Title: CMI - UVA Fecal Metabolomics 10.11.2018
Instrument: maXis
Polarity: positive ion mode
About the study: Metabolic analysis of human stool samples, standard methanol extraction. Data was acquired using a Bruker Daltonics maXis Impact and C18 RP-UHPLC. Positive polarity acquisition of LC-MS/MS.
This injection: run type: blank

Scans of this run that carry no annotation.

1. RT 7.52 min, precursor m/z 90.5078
77.9987 (int. 228) 87.0034 (int. 302) 87.5267 (int. 262) 88.0052 (int. 999)

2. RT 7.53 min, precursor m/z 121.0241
76.9316 (int. 144) 78.9296 (int. 136) 80.9310 (int. 310) 84.9434 (int. 121) 88.0079 (int. 409) 96.9418 (int. 280) 97.0089 (int. 984) 106.0154 (int. 999) 108.0133 (int. 295) 115.9641 (int. 598) 117.9592 (int. 182) 118.9709 (int. 114)

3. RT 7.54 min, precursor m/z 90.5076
76.9312 (int. 82) 79.9994 (int. 140) 87.0040 (int. 390) 88.0052 (int. 999)

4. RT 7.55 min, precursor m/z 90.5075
75.9479 (int. 176) 76.9332 (int. 189) 77.9984 (int. 215) 78.9986 (int. 398) 79.0172 (int. 313) 87.0032 (int. 653) 88.0050 (int. 999) 88.0691 (int. 85) 89.0044 (int. 268)

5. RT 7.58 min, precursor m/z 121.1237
80.9299 (int. 509) 89.0037 (int. 199) 92.9437 (int. 105) 94.0593 (int. 242) 97.0089 (int. 329) 100.9421 (int. 242) 105.9483 (int. 199) 106.0162 (int. 180) 115.9651 (int. 999) 116.9703 (int. 230) 117.9589 (int. 124)

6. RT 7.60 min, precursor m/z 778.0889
83.0204 (int. 125) 97.0673 (int. 130) 131.0717 (int. 317) 185.0782 (int. 123) 243.9408 (int. 118) 357.9584 (int. 128) 361.7550 (int. 123) 409.9516 (int. 201) 429.9542 (int. 209) 530.7793 (int. 135) 541.9706 (int. 248) 561.9657 (int. 187) 592.4141 (int. 115) 605.5580 (int. 248) 670.5168 (int. 118) 693.9976 (int. 999) 694.9929 (int. 245) 737.0293 (int. 130)

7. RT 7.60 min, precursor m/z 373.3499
77.0048 (int. 278) 95.0161 (int. 320) 97.0118 (int. 121) 100.0596 (int. 121) 119.0546 (int. 112) 119.0732 (int. 107) 137.0824 (int. 121) 161.9675 (int. 123) 223.0648 (int. 101) 223.2409 (int. 118) 311.2627 (int. 98) 313.2901 (int. 267) 314.3116 (int. 118) 331.3063 (int. 999) 332.3046 (int. 298) 349.3107 (int. 140) 350.7765 (int. 126) 355.0860 (int. 135)

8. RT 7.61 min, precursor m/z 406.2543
91.0558 (int. 126) 119.0867 (int. 76) 134.0989 (int. 33) 178.0818 (int. 46) 181.0874 (int. 50) 183.8614 (int. 40) 195.1072 (int. 45) 196.1137 (int. 319) 204.8724 (int. 37) 212.0843 (int. 34) 319.9493 (int. 33) 326.8190 (int. 41) 344.8526 (int. 37) 361.9039 (int. 46) 375.1974 (int. 76) 390.2234 (int. 200) 391.2305 (int. 55) 406.2581 (int. 999)

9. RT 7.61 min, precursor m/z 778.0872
92.0322 (int. 139) 94.0736 (int. 139) 95.0868 (int. 185) 109.0992 (int. 175) 135.1197 (int. 122) 226.8717 (int. 135) 243.9507 (int. 175) 398.3132 (int. 148) 445.1295 (int. 132) 521.9763 (int. 145) 561.9862 (int. 185) 584.6129 (int. 125) 603.5446 (int. 168) 617.1411 (int. 139) 693.9378 (int. 191) 693.9882 (int. 999) 694.9977 (int. 250) 736.0336 (int. 402)

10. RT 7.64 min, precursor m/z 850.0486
228.9111 (int. 31) 245.9348 (int. 64) 248.9215 (int. 73) 320.9141 (int. 43) 563.9714 (int. 34) 635.9748 (int. 39) 675.9788 (int. 62) 676.9874 (int. 32) 807.9999 (int. 999) 809.0103 (int. 184) 850.0439 (int. 166)

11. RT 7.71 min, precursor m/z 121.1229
78.9314 (int. 494) 88.0061 (int. 340) 88.0220 (int. 319) 92.9478 (int. 165) 97.0122 (int. 391) 98.0055 (int. 999) 98.9615 (int. 309) 106.0173 (int. 783) 107.0133 (int. 258) 107.0615 (int. 402) 115.9635 (int. 855) 117.9557 (int. 247)

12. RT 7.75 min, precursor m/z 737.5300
87.0996 (int. 74) 117.9596 (int. 94) 181.0865 (int. 81) 187.1524 (int. 78) 238.1102 (int. 81) 293.1419 (int. 76) 299.2650 (int. 83) 384.7347 (int. 78) 396.7638 (int. 74) 427.1920 (int. 78) 450.6509 (int. 85) 479.8645 (int. 104) 484.8569 (int. 74) 502.6635 (int. 74) 516.5024 (int. 94) 530.6953 (int. 72) 565.5212 (int. 999) 566.5264 (int. 335)

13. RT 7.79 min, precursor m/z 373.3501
75.0278 (int. 204) 77.0076 (int. 302) 95.0159 (int. 131) 99.0787 (int. 118) 101.0362 (int. 184) 101.0643 (int. 112) 117.0746 (int. 131) 121.1045 (int. 148) 127.1092 (int. 148) 129.0760 (int. 125) 151.9422 (int. 138) 167.0560 (int. 158) 192.1546 (int. 112) 241.7417 (int. 118) 313.2876 (int. 200) 331.2556 (int. 115) 331.3057 (int. 999) 332.3113 (int. 348)

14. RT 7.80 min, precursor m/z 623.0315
125.9955 (int. 484) 168.0055 (int. 364) 227.9269 (int. 653) 228.9117 (int. 360) 243.9502 (int. 360) 245.9353 (int. 999) 247.9347 (int. 817) 249.9334 (int. 453) 267.9445 (int. 506) 269.9369 (int. 480) 289.9442 (int. 449) 331.9605 (int. 440) 393.9879 (int. 360) 413.9948 (int. 426) 476.0061 (int. 333) 477.9876 (int. 515) 540.0087 (int. 515) 623.0334 (int. 564)

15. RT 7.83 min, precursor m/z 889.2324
147.0710 (int. 130) 149.0466 (int. 259) 167.0571 (int. 219) 225.0466 (int. 224) 239.0953 (int. 549) 240.1044 (int. 185) 281.0513 (int. 293) 283.0308 (int. 135) 299.0627 (int. 693) 301.0600 (int. 180) 355.0723 (int. 971) 356.0688 (int. 578) 357.0682 (int. 132) 359.0284 (int. 276) 373.0798 (int. 185) 429.0840 (int. 999) 430.0910 (int. 284) 431.0887 (int. 371)

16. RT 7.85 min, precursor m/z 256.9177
77.0074 (int. 227) 117.9604 (int. 224) 137.0224 (int. 176) 151.9833 (int. 112) 173.9835 (int. 118) 189.8775 (int. 122) 192.8736 (int. 112) 195.0613 (int. 122) 195.1385 (int. 109) 197.8781 (int. 99) 200.0740 (int. 166) 212.1309 (int. 170) 215.8900 (int. 176) 219.1411 (int. 112) 228.8989 (int. 128) 233.8999 (int. 375) 234.8983 (int. 118) 251.9127 (int. 999)

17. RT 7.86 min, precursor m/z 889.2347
149.0457 (int. 188) 167.0546 (int. 236) 221.0910 (int. 343) 225.0471 (int. 273) 239.1002 (int. 714) 240.0957 (int. 215) 268.9740 (int. 203) 285.0145 (int. 200) 295.1046 (int. 227) 299.0604 (int. 912) 355.0728 (int. 789) 356.0712 (int. 217) 357.0700 (int. 372) 359.0315 (int. 688) 400.9825 (int. 181) 429.0912 (int. 999) 430.0930 (int. 343) 843.9890 (int. 212)

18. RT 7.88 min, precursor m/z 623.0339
182.9678 (int. 261) 212.9163 (int. 355) 228.9102 (int. 482) 229.9236 (int. 242) 243.9402 (int. 253) 245.9384 (int. 452) 246.9258 (int. 280) 247.9314 (int. 358) 248.9798 (int. 361) 269.9365 (int. 264) 287.9510 (int. 256) 292.9231 (int. 242) 329.9626 (int. 272) 349.9666 (int. 245) 393.9646 (int. 355) 413.9756 (int. 358) 540.0059 (int. 557) 623.0358 (int. 999)

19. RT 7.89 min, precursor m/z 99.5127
78.9991 (int. 113) 79.9963 (int. 41) 83.9982 (int. 62) 88.0049 (int. 575) 89.0015 (int. 80) 97.0097 (int. 999) 98.0077 (int. 334)

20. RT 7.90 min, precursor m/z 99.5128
78.9991 (int. 112) 83.9963 (int. 56) 88.0047 (int. 543) 89.0016 (int. 94) 97.0099 (int. 999) 98.0079 (int. 236)

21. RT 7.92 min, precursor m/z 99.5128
79.0010 (int. 74) 79.9969 (int. 48) 83.9965 (int. 80) 88.0042 (int. 999) 88.9723 (int. 54) 89.0021 (int. 116) 95.9477 (int. 39) 97.0101 (int. 921) 97.0684 (int. 40) 98.0069 (int. 430)

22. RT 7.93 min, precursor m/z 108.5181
77.9966 (int. 226) 81.9974 (int. 274) 82.9913 (int. 250) 87.0031 (int. 559) 88.0058 (int. 672) 89.0030 (int. 380) 90.9339 (int. 83) 96.0066 (int. 268) 97.0102 (int. 999) 98.0112 (int. 797) 100.0143 (int. 214) 106.0170 (int. 981) 107.0178 (int. 256)

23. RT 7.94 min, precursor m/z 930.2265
93.0516 (int. 79) 184.9916 (int. 77) 208.0318 (int. 181) 223.0623 (int. 107) 225.0500 (int. 137) 240.0835 (int. 66) 299.0626 (int. 148) 318.1814 (int. 81) 355.0686 (int. 130) 357.0720 (int. 166) 372.0862 (int. 87) 372.1229 (int. 77) 415.0193 (int. 76) 429.0913 (int. 196) 431.0914 (int. 97) 445.1262 (int. 77) 448.1126 (int. 92) 930.2324 (int. 999)

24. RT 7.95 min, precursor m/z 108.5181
77.9981 (int. 73) 79.0004 (int. 429) 79.9398 (int. 224) 87.0051 (int. 493) 88.0036 (int. 420) 93.0100 (int. 237) 97.0107 (int. 611) 98.0114 (int. 598) 100.0184 (int. 169) 104.0102 (int. 224) 106.0153 (int. 999)

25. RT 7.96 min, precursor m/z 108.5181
80.0611 (int. 203) 87.0053 (int. 198) 88.0059 (int. 999) 89.0027 (int. 256) 95.0106 (int. 183) 96.0091 (int. 198) 97.0105 (int. 700) 98.0100 (int. 676) 104.9000 (int. 106) 106.0121 (int. 333)

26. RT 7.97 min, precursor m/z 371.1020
77.0051 (int. 222) 91.0536 (int. 222) 95.0167 (int. 272) 192.9801 (int. 208) 225.0505 (int. 247) 248.9888 (int. 240) 250.9640 (int. 208) 267.0016 (int. 279) 268.9777 (int. 290) 281.0471 (int. 190) 283.0333 (int. 283) 285.0107 (int. 999) 299.0658 (int. 197) 313.2894 (int. 226) 331.3139 (int. 204) 355.0688 (int. 859) 357.0750 (int. 226) 369.1982 (int. 197)

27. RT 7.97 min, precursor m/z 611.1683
149.0451 (int. 193) 223.0662 (int. 620) 224.0651 (int. 179) 225.0446 (int. 512) 267.0001 (int. 273) 267.9989 (int. 151) 268.9796 (int. 155) 285.0107 (int. 545) 299.0651 (int. 489) 355.0722 (int. 999) 356.0716 (int. 534) 357.0728 (int. 161) 359.0313 (int. 149) 371.0998 (int. 505) 372.1048 (int. 211) 429.0914 (int. 223) 445.1227 (int. 144) 609.3630 (int. 320)

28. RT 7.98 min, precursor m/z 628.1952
149.0448 (int. 179) 167.0579 (int. 164) 207.0353 (int. 184) 223.0647 (int. 433) 225.0439 (int. 580) 267.0011 (int. 340) 281.0526 (int. 176) 283.0300 (int. 158) 285.0142 (int. 295) 299.0674 (int. 353) 300.0718 (int. 142) 355.0716 (int. 999) 356.0719 (int. 346) 359.0297 (int. 145) 371.1072 (int. 743) 372.1052 (int. 304) 373.0986 (int. 254) 429.0932 (int. 223)

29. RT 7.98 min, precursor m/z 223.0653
83.0838 (int. 97) 91.0599 (int. 95) 96.9361 (int. 91) 97.0630 (int. 82) 135.0915 (int. 82) 149.9655 (int. 79) 153.9597 (int. 97) 159.9436 (int. 116) 169.0383 (int. 93) 191.0014 (int. 467) 199.9586 (int. 86) 200.9683 (int. 165) 207.0338 (int. 643) 209.0114 (int. 555) 211.0154 (int. 122) 212.1484 (int. 111) 221.1833 (int. 82) 223.0662 (int. 999)

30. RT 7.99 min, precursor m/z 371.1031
91.0576 (int. 508) 92.0580 (int. 133) 95.0147 (int. 190) 248.9892 (int. 166) 266.9955 (int. 413) 267.9915 (int. 135) 269.9849 (int. 169) 281.0536 (int. 143) 283.0270 (int. 137) 285.0130 (int. 856) 286.0141 (int. 215) 303.0209 (int. 162) 331.2998 (int. 443) 332.3127 (int. 145) 355.0737 (int. 999) 356.0635 (int. 245) 357.0618 (int. 137) 357.0792 (int. 188)

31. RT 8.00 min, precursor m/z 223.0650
91.0588 (int. 115) 117.0178 (int. 133) 133.0162 (int. 120) 142.9688 (int. 182) 151.0264 (int. 138) 164.9881 (int. 159) 176.9850 (int. 110) 184.9841 (int. 110) 190.0724 (int. 110) 190.9649 (int. 143) 191.0036 (int. 625) 198.9630 (int. 202) 200.9738 (int. 184) 207.0331 (int. 686) 208.0416 (int. 190) 209.0171 (int. 400) 210.0080 (int. 118) 223.0673 (int. 999)

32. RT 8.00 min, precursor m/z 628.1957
191.0045 (int. 155) 207.0352 (int. 193) 209.0133 (int. 258) 223.0644 (int. 433) 224.0672 (int. 173) 225.0435 (int. 740) 267.0005 (int. 378) 268.9812 (int. 220) 281.0494 (int. 192) 285.0117 (int. 379) 297.0862 (int. 379) 299.0634 (int. 661) 355.0728 (int. 999) 356.0730 (int. 292) 357.0736 (int. 262) 371.1026 (int. 741) 372.1021 (int. 310) 373.1082 (int. 194)

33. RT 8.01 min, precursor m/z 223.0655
95.0851 (int. 144) 114.9526 (int. 288) 143.9568 (int. 104) 155.9767 (int. 255) 156.9821 (int. 178) 165.0745 (int. 228) 177.0025 (int. 114) 178.1315 (int. 111) 178.9646 (int. 114) 179.9649 (int. 178) 182.9603 (int. 131) 191.0035 (int. 241) 200.9717 (int. 238) 207.0367 (int. 406) 208.0293 (int. 161) 209.0124 (int. 734) 217.8922 (int. 141) 223.0671 (int. 999)

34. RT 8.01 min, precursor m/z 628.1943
167.0551 (int. 350) 207.0322 (int. 215) 223.0662 (int. 774) 225.0443 (int. 999) 227.0206 (int. 191) 265.0181 (int. 238) 267.0024 (int. 384) 281.0490 (int. 193) 283.0264 (int. 255) 297.0842 (int. 313) 299.0611 (int. 646) 341.0151 (int. 196) 355.0715 (int. 661) 356.0747 (int. 500) 359.0355 (int. 316) 371.1080 (int. 833) 372.0977 (int. 509) 373.1092 (int. 262)

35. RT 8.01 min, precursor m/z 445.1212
86.0975 (int. 204) 86.9330 (int. 204) 147.0654 (int. 234) 149.0443 (int. 285) 150.0475 (int. 289) 167.0578 (int. 501) 207.0327 (int. 293) 225.0446 (int. 242) 301.1719 (int. 174) 324.9909 (int. 191) 343.0079 (int. 293) 351.8079 (int. 183) 355.0874 (int. 196) 358.9696 (int. 187) 359.0298 (int. 999) 361.0276 (int. 595) 370.8461 (int. 174) 431.0862 (int. 187)

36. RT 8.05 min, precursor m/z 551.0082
89.0596 (int. 193) 95.0073 (int. 602) 115.9648 (int. 485) 117.9619 (int. 253) 123.0400 (int. 253) 123.0812 (int. 205) 135.9762 (int. 193) 245.9276 (int. 173) 247.9343 (int. 329) 319.9447 (int. 185) 356.9848 (int. 177) 424.9904 (int. 281) 450.4787 (int. 180) 471.9927 (int. 217) 480.9914 (int. 999) 536.9990 (int. 525) 537.9860 (int. 285) 538.5043 (int. 237)

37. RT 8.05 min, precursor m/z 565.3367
97.0635 (int. 129) 117.9597 (int. 111) 152.1030 (int. 146) 185.9134 (int. 252) 212.1136 (int. 123) 223.0955 (int. 120) 239.1744 (int. 182) 249.2603 (int. 146) 268.2422 (int. 111) 278.8598 (int. 123) 281.3011 (int. 188) 282.2808 (int. 762) 299.3088 (int. 185) 309.3309 (int. 270) 310.3092 (int. 401) 311.3192 (int. 322) 327.3424 (int. 272) 565.3319 (int. 999)

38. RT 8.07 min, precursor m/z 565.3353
81.0707 (int. 116) 82.0020 (int. 85) 99.0441 (int. 67) 147.0683 (int. 81) 233.8973 (int. 67) 234.9031 (int. 67) 237.1044 (int. 75) 246.0724 (int. 97) 282.2806 (int. 627) 299.3022 (int. 100) 309.3278 (int. 185) 310.1871 (int. 73) 310.3112 (int. 424) 311.3114 (int. 106) 327.3352 (int. 162) 332.1442 (int. 69) 547.5593 (int. 69) 565.3307 (int. 999)

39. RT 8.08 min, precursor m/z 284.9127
115.9649 (int. 191) 116.9727 (int. 220) 192.8726 (int. 134) 194.8715 (int. 124) 210.8864 (int. 231) 215.8926 (int. 315) 228.8932 (int. 162) 231.8941 (int. 187) 235.8953 (int. 151) 238.8791 (int. 176) 243.8836 (int. 569) 251.9108 (int. 290) 253.9131 (int. 214) 256.8866 (int. 235) 261.8956 (int. 999) 263.8917 (int. 705) 279.9087 (int. 397) 281.9005 (int. 174)

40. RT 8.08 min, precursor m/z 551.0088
95.0076 (int. 174) 115.9644 (int. 999) 117.9622 (int. 197) 133.9776 (int. 312) 166.0274 (int. 316) 216.9505 (int. 183) 229.9227 (int. 280) 266.9079 (int. 174) 297.9302 (int. 220) 352.0710 (int. 174) 361.7914 (int. 183) 416.1590 (int. 197) 424.9929 (int. 183) 433.9535 (int. 192) 469.4827 (int. 183) 480.9913 (int. 225) 497.4702 (int. 302) 537.0004 (int. 348)

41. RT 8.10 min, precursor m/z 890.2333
149.0471 (int. 215) 167.0562 (int. 384) 221.0871 (int. 156) 239.0986 (int. 823) 265.0165 (int. 192) 266.9985 (int. 205) 285.0132 (int. 290) 295.1060 (int. 131) 299.0649 (int. 676) 355.0720 (int. 999) 357.0659 (int. 289) 359.0251 (int. 366) 360.0277 (int. 157) 415.0446 (int. 194) 429.0881 (int. 619) 430.0960 (int. 400) 431.0947 (int. 392) 432.0928 (int. 128)

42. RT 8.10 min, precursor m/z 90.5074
78.9150 (int. 540) 78.9980 (int. 387) 79.0289 (int. 108) 88.0043 (int. 999)

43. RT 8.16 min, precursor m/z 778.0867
89.0215 (int. 123) 184.0768 (int. 230) 193.0010 (int. 132) 209.0064 (int. 126) 225.0425 (int. 152) 228.9089 (int. 135) 235.1219 (int. 169) 246.9243 (int. 287) 299.0634 (int. 184) 541.9656 (int. 158) 561.9822 (int. 166) 565.5202 (int. 129) 604.5453 (int. 158) 606.5721 (int. 218) 693.9919 (int. 999) 694.9901 (int. 390) 736.0319 (int. 480) 736.0726 (int. 218)

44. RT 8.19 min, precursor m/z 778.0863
139.0270 (int. 81) 175.9887 (int. 86) 195.0021 (int. 135) 225.9330 (int. 160) 232.9367 (int. 84) 233.9816 (int. 91) 243.9412 (int. 128) 335.9614 (int. 89) 357.9674 (int. 88) 384.7506 (int. 89) 521.9589 (int. 83) 561.9748 (int. 125) 579.9821 (int. 108) 603.5571 (int. 81) 693.9921 (int. 999) 694.9916 (int. 209) 736.0519 (int. 103) 774.5344 (int. 89)

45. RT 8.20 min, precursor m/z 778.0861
162.9696 (int. 149) 209.0819 (int. 103) 225.9282 (int. 165) 234.9713 (int. 118) 285.0277 (int. 106) 315.9439 (int. 170) 355.0731 (int. 167) 357.9556 (int. 196) 429.9475 (int. 160) 465.2173 (int. 108) 469.9629 (int. 126) 561.9684 (int. 237) 581.9905 (int. 160) 605.5588 (int. 116) 693.9943 (int. 999) 694.9962 (int. 337) 736.0435 (int. 149) 776.3573 (int. 113)

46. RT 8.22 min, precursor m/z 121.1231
83.0507 (int. 999) 88.0053 (int. 811) 88.9991 (int. 735) 102.0406 (int. 603) 103.0554 (int. 547) 106.0144 (int. 641) 115.9637 (int. 452) 117.9572 (int. 339)

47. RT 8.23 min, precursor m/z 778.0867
135.9780 (int. 61) 184.0841 (int. 73) 225.9266 (int. 72) 226.0168 (int. 66) 228.9207 (int. 69) 243.9427 (int. 58) 245.9334 (int. 105) 246.9215 (int. 214) 264.9255 (int. 64) 449.9599 (int. 138) 540.9049 (int. 61) 541.9638 (int. 80) 561.9907 (int. 130) 605.5442 (int. 60) 693.9974 (int. 999) 694.9901 (int. 263) 736.0375 (int. 90) 737.0449 (int. 73)

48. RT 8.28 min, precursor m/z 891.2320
149.0463 (int. 354) 167.0569 (int. 207) 225.0454 (int. 253) 239.0949 (int. 554) 266.9957 (int. 136) 281.0512 (int. 315) 299.0641 (int. 999) 301.0615 (int. 300) 341.0291 (int. 128) 355.0005 (int. 162) 355.0712 (int. 679) 356.0693 (int. 138) 358.0645 (int. 175) 359.0347 (int. 222) 360.0345 (int. 192) 429.0875 (int. 939) 430.0898 (int. 300) 503.1145 (int. 147)

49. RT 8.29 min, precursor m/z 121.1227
79.9983 (int. 594) 87.1136 (int. 492) 104.0489 (int. 680) 106.0191 (int. 869) 107.0107 (int. 304) 114.9821 (int. 999) 118.9594 (int. 594)

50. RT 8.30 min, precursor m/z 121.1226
80.9295 (int. 216) 88.0065 (int. 313) 91.9624 (int. 253) 92.9487 (int. 142) 93.0731 (int. 291) 96.9447 (int. 373) 97.0141 (int. 358) 103.9549 (int. 313) 106.0155 (int. 999) 107.0113 (int. 328) 110.0145 (int. 373) 112.9668 (int. 283) 115.9650 (int. 201) 117.9594 (int. 403)

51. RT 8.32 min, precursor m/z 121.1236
88.0045 (int. 442) 89.0013 (int. 82) 93.9973 (int. 197) 97.0098 (int. 344) 98.0079 (int. 639) 101.0085 (int. 158) 103.9546 (int. 300) 106.0147 (int. 328) 109.0058 (int. 115) 115.9632 (int. 999) 116.9758 (int. 197) 117.9593 (int. 977)

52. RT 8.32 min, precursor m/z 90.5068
88.0035 (int. 999) 88.1068 (int. 104) 89.0024 (int. 432)

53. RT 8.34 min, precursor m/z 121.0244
76.9334 (int. 279) 78.9308 (int. 711) 79.0002 (int. 330) 88.0056 (int. 356) 97.9944 (int. 339) 98.0087 (int. 381) 98.9646 (int. 305) 101.9351 (int. 271) 102.9546 (int. 364) 104.9555 (int. 356) 106.0145 (int. 999) 114.9838 (int. 415) 115.9638 (int. 550) 117.9602 (int. 288)

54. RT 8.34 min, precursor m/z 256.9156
77.0050 (int. 102) 91.0931 (int. 189) 123.0829 (int. 205) 126.9720 (int. 311) 142.0323 (int. 106) 168.1030 (int. 134) 192.8801 (int. 122) 193.9587 (int. 150) 193.9983 (int. 126) 203.8732 (int. 134) 207.8691 (int. 94) 210.8878 (int. 228) 215.8867 (int. 189) 217.8900 (int. 102) 233.9049 (int. 999) 239.2359 (int. 142) 251.9104 (int. 433) 252.9083 (int. 110)

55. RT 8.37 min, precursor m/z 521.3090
133.9749 (int. 69) 157.9957 (int. 74) 174.1159 (int. 83) 174.9707 (int. 113) 192.0194 (int. 81) 224.0685 (int. 69) 228.0046 (int. 69) 234.9967 (int. 110) 239.1179 (int. 67) 240.0604 (int. 85) 253.1095 (int. 85) 283.0456 (int. 60) 363.1414 (int. 69) 391.7366 (int. 64) 439.9541 (int. 60) 519.2792 (int. 74) 519.3657 (int. 62) 521.3093 (int. 999)

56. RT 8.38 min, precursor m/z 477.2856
95.0446 (int. 101) 95.0871 (int. 120) 111.0377 (int. 67) 129.0888 (int. 98) 135.9269 (int. 61) 137.0965 (int. 92) 151.0744 (int. 104) 179.0676 (int. 74) 207.0318 (int. 107) 235.1420 (int. 132) 237.1126 (int. 101) 269.1325 (int. 135) 284.7995 (int. 83) 290.8227 (int. 101) 301.7870 (int. 132) 363.1773 (int. 110) 451.7498 (int. 74) 477.2823 (int. 999)

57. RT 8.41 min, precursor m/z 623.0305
185.9489 (int. 216) 225.9294 (int. 240) 227.9254 (int. 664) 228.9136 (int. 228) 229.9216 (int. 285) 243.9390 (int. 242) 245.9397 (int. 254) 247.9326 (int. 453) 267.9398 (int. 408) 329.9641 (int. 334) 331.9556 (int. 271) 393.9775 (int. 287) 413.9785 (int. 247) 455.9926 (int. 237) 476.0023 (int. 268) 540.0109 (int. 323) 558.0250 (int. 221) 623.0356 (int. 999)

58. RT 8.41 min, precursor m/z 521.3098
82.9460 (int. 100) 83.0491 (int. 70) 83.0861 (int. 89) 91.0573 (int. 100) 137.0979 (int. 86) 141.1627 (int. 121) 145.1019 (int. 102) 155.0323 (int. 73) 177.0889 (int. 89) 181.1144 (int. 92) 210.8514 (int. 83) 223.0913 (int. 86) 277.1280 (int. 89) 278.8472 (int. 108) 409.1753 (int. 92) 416.0446 (int. 89) 479.9312 (int. 73) 521.3127 (int. 999)

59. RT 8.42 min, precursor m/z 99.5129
79.0014 (int. 36) 83.9958 (int. 54) 84.9930 (int. 32) 88.0050 (int. 590) 89.0025 (int. 51) 96.0107 (int. 30) 97.0098 (int. 999) 98.0069 (int. 355)

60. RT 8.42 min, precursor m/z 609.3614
101.0432 (int. 95) 101.0666 (int. 78) 169.0446 (int. 149) 181.0899 (int. 69) 190.9016 (int. 80) 195.0016 (int. 82) 243.1276 (int. 95) 254.9285 (int. 97) 260.0955 (int. 84) 271.1568 (int. 80) 274.9607 (int. 76) 301.0585 (int. 69) 316.1355 (int. 93) 333.1770 (int. 69) 355.0695 (int. 76) 443.1186 (int. 95) 577.6545 (int. 84) 609.3654 (int. 999)

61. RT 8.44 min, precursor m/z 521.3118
149.0261 (int. 63) 149.0456 (int. 122) 154.0742 (int. 68) 155.0319 (int. 78) 178.9666 (int. 105) 211.1573 (int. 61) 225.0474 (int. 61) 227.0866 (int. 85) 248.9467 (int. 65) 264.1276 (int. 61) 281.0500 (int. 76) 377.1904 (int. 59) 394.3249 (int. 66) 409.1906 (int. 83) 412.2068 (int. 70) 427.7182 (int. 70) 518.2589 (int. 70) 521.3110 (int. 999)

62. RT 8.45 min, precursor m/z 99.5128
78.9983 (int. 56) 86.9409 (int. 34) 88.0050 (int. 413) 89.0023 (int. 183) 97.0098 (int. 999) 98.0077 (int. 490)

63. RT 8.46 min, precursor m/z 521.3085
137.0589 (int. 756) 162.0606 (int. 514) 169.0853 (int. 484) 190.9077 (int. 742) 225.0524 (int. 999) 227.0268 (int. 560) 281.0380 (int. 621) 301.0673 (int. 545) 315.1466 (int. 560) 339.7567 (int. 500) 400.9877 (int. 696) 406.2327 (int. 696) 419.6560 (int. 560) 429.0958 (int. 878) 473.0687 (int. 500) 478.6542 (int. 545) 479.7851 (int. 590) 519.2631 (int. 560)

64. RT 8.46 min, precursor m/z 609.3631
97.1041 (int. 54) 115.0744 (int. 49) 164.9989 (int. 52) 206.8376 (int. 62) 213.0281 (int. 59) 234.1988 (int. 63) 248.0657 (int. 52) 259.0530 (int. 50) 267.9948 (int. 49) 281.8501 (int. 57) 355.0745 (int. 59) 498.2465 (int. 54) 507.6744 (int. 49) 518.6515 (int. 49) 549.7099 (int. 53) 606.3808 (int. 73) 606.4987 (int. 54) 609.3619 (int. 999)

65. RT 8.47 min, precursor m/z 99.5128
76.9339 (int. 41) 78.9989 (int. 41) 79.9973 (int. 32) 83.0845 (int. 32) 84.9453 (int. 37) 88.0046 (int. 433) 89.0029 (int. 102) 96.0059 (int. 62) 97.0109 (int. 999) 98.0082 (int. 378)

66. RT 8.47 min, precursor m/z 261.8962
75.9390 (int. 279) 81.0376 (int. 305) 86.1020 (int. 322) 116.9734 (int. 999) 125.0970 (int. 279) 176.8558 (int. 415) 210.8820 (int. 262) 217.9029 (int. 254) 230.8684 (int. 449) 232.8659 (int. 322) 233.8407 (int. 262) 243.8900 (int. 279) 248.9190 (int. 330) 254.9088 (int. 271) 256.0178 (int. 313) 256.8916 (int. 567) 257.8872 (int. 254) 260.1876 (int. 508)

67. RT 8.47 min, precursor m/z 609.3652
90.9784 (int. 99) 97.0274 (int. 61) 139.0791 (int. 126) 153.0046 (int. 84) 169.0925 (int. 70) 171.0804 (int. 93) 178.9008 (int. 72) 207.0310 (int. 70) 211.0342 (int. 72) 229.9730 (int. 70) 231.0335 (int. 63) 268.9922 (int. 61) 277.2172 (int. 84) 286.9569 (int. 82) 355.0692 (int. 66) 483.9403 (int. 75) 565.3655 (int. 70) 609.3627 (int. 999)

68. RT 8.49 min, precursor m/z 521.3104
95.0872 (int. 106) 122.0381 (int. 128) 123.0482 (int. 151) 150.0497 (int. 90) 190.9048 (int. 85) 209.0660 (int. 128) 225.0414 (int. 82) 239.1049 (int. 104) 280.8469 (int. 104) 285.0363 (int. 159) 299.0573 (int. 146) 329.8147 (int. 101) 349.9298 (int. 90) 363.7487 (int. 90) 375.2571 (int. 98) 379.1968 (int. 88) 449.2019 (int. 133) 521.3054 (int. 999)

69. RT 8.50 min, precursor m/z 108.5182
78.9990 (int. 291) 88.0059 (int. 291) 93.9591 (int. 341) 95.9521 (int. 225) 97.0086 (int. 999) 98.0068 (int. 641) 100.0158 (int. 433) 106.0164 (int. 949) 106.1062 (int. 166)

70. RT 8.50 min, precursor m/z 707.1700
150.0460 (int. 51) 223.0681 (int. 52) 226.0453 (int. 64) 286.0105 (int. 69) 287.0081 (int. 93) 324.9633 (int. 45) 326.9716 (int. 51) 356.0742 (int. 59) 357.0719 (int. 182) 371.1043 (int. 82) 373.1057 (int. 170) 431.0947 (int. 49) 432.0906 (int. 60) 447.1115 (int. 70) 450.1223 (int. 46) 476.2607 (int. 57) 579.9708 (int. 85) 707.1700 (int. 999)

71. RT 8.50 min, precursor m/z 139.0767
81.0182 (int. 41) 85.0301 (int. 149) 96.0771 (int. 80) 103.0539 (int. 89) 113.0763 (int. 52) 116.9755 (int. 180) 118.0233 (int. 84) 118.9688 (int. 67) 120.0455 (int. 93) 121.0387 (int. 63) 125.9572 (int. 80) 139.0773 (int. 999)

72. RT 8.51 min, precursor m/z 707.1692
190.9020 (int. 44) 226.0522 (int. 45) 227.0409 (int. 37) 285.0130 (int. 42) 299.0650 (int. 53) 300.0617 (int. 49) 301.0572 (int. 33) 357.0795 (int. 49) 359.0672 (int. 37) 360.0325 (int. 37) 371.1017 (int. 38) 372.1047 (int. 49) 373.1006 (int. 64) 431.0885 (int. 71) 446.1208 (int. 35) 579.9857 (int. 59) 622.0321 (int. 50) 707.1697 (int. 999)

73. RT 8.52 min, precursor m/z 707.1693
223.0679 (int. 40) 225.0463 (int. 52) 286.0117 (int. 31) 299.0639 (int. 58) 300.0624 (int. 31) 301.0638 (int. 33) 355.0679 (int. 38) 356.0731 (int. 56) 357.0608 (int. 38) 361.0264 (int. 25) 371.1099 (int. 33) 373.0989 (int. 66) 429.0904 (int. 45) 430.0962 (int. 25) 431.0873 (int. 35) 447.1281 (int. 24) 579.9835 (int. 23) 707.1706 (int. 999)

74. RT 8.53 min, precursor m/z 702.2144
207.0320 (int. 280) 209.0155 (int. 252) 223.0643 (int. 629) 225.0442 (int. 699) 266.9994 (int. 272) 281.0516 (int. 258) 285.0114 (int. 348) 297.0833 (int. 282) 299.0638 (int. 689) 300.0618 (int. 270) 355.0725 (int. 999) 356.0750 (int. 272) 359.0309 (int. 340) 371.1047 (int. 650) 372.1034 (int. 318) 429.0912 (int. 535) 430.0951 (int. 202) 445.1259 (int. 257)
